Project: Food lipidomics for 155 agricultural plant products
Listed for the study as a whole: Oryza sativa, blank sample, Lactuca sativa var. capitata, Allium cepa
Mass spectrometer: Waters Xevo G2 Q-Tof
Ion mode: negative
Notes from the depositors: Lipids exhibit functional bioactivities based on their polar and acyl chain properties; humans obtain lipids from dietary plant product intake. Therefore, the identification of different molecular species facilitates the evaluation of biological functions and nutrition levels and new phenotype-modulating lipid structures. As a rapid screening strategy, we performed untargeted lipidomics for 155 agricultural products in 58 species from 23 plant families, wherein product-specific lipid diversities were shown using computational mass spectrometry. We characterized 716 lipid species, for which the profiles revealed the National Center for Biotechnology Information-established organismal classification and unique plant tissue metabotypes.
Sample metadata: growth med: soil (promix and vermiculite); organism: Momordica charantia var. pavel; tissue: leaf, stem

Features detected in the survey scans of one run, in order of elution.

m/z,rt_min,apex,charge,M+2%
671.466,4.80,5.7e2,-,-
588.511,4.80,3.4e2,1,-
1098.688,4.80,2.5e2,-,-
1585.207,4.81,3.7e2,-,-
824.534,4.81,3.1e2,-,-
826.568,4.81,2.9e2,-,-
1010.532,4.81,2.6e2,-,-
635.480,4.83,4.0e2,-,-
903.652,4.83,3.2e2,-,-
913.670,4.83,3.1e2,-,-
874.647,4.83,3.0e2,-,-
902.661,4.83,2.7e2,-,-
933.593,4.83,2.5e2,-,-
890.654,4.83,2.0e2,-,-
994.491,4.84,5.7e2,-,-
1014.506,4.85,2.6e2,-,-
998.536,4.86,4.8e2,-,-
694.447,4.86,3.8e2,-,-
320.713,4.86,2.5e2,-,-
914.609,4.86,2.5e2,-,-
571.471,4.86,6.6e2,-,-
299.202,4.86,3.2e2,-,-
712.497,4.86,3.1e2,-,-
918.600,4.86,2.3e2,-,-
829.576,4.88,5.6e2,-,-
144.882,4.88,3.6e2,-,-
199.805,4.88,2.1e2,-,-
608.393,4.88,4.2e2,-,-
695.464,4.90,4.6e2,-,-
822.564,4.90,3.0e2,-,-
876.534,4.90,2.3e2,-,-
806.585,4.91,7.4e2,-,-
744.554,4.91,4.9e2,-,-
822.538,4.91,3.3e2,-,-
846.581,4.91,5.2e2,-,-
843.589,4.91,5.0e2,-,-
927.615,4.91,3.9e2,-,-
804.570,4.91,3.3e2,1,-
101.934,4.91,2.7e2,-,-
769.560,4.91,2.4e2,-,-
813.534,4.91,2.4e2,-,-
849.601,4.92,2.5e2,-,-
844.626,4.92,5.7e2,-,-
199.805,4.92,3.5e2,-,-
998.515,4.93,7.7e2,-,-
451.346,4.93,4.7e2,-,-
300.208,4.93,2.5e2,-,-
862.554,4.93,2.2e2,-,-
1003.497,4.94,2.2e2,-,-
846.661,4.94,5.0e2,-,-
299.199,4.94,4.4e2,-,-
927.485,4.94,3.7e2,-,-
844.649,4.95,7.1e2,1,-
925.482,4.95,3.3e2,-,-
836.639,4.95,3.3e2,-,-
1001.515,4.95,2.9e2,-,-
822.515,4.95,2.8e2,-,-
1015.522,4.95,2.7e2,-,-
949.545,4.95,2.3e2,-,-
1012.574,4.95,2.1e2,-,-
926.502,4.96,5.6e2,-,-
761.638,4.96,5.1e2,-,-
1049.496,4.96,5.1e2,-,-
912.677,4.96,3.2e2,-,-
974.534,4.97,3.0e2,-,-
320.713,4.97,2.7e2,-,-
670.447,4.97,2.3e2,-,-
1050.496,4.98,5.6e2,1,-
958.620,4.98,2.3e2,-,-
672.476,4.98,2.3e2,-,-
903.655,4.98,2.0e2,-,-
970.523,4.98,6.1e2,-,-
693.452,4.98,5.3e2,1,-
1014.506,4.98,4.8e2,-,-
975.535,4.98,3.5e2,-,-
862.632,4.98,2.7e2,-,-
888.541,4.98,2.5e2,-,-
160.844,4.98,2.2e2,-,-
685.581,4.98,2.1e2,-,-
940.509,4.99,3.3e2,-,-
944.648,4.99,3.3e2,-,-
960.518,4.99,3.1e2,-,-
701.573,4.99,2.2e2,-,-
819.526,4.99,5.2e2,-,-
831.593,4.99,4.3e2,-,-
696.474,4.99,2.0e2,-,-
121.043,5.00,3.9e2,-,-
956.616,5.00,3.5e2,-,-
1111.496,5.00,2.6e2,-,-
974.694,5.00,2.5e2,-,-
322.710,5.00,2.3e2,-,-
712.496,5.00,2.2e2,-,-
826.568,5.00,2.2e2,-,-
532.454,5.01,4.7e2,-,-
144.883,5.01,4.6e2,-,-
861.635,5.01,4.2e2,-,-
950.667,5.01,3.9e2,-,-
804.575,5.01,3.8e2,-,-
1016.515,5.01,2.5e2,-,-
828.580,5.01,5.9e2,-,-
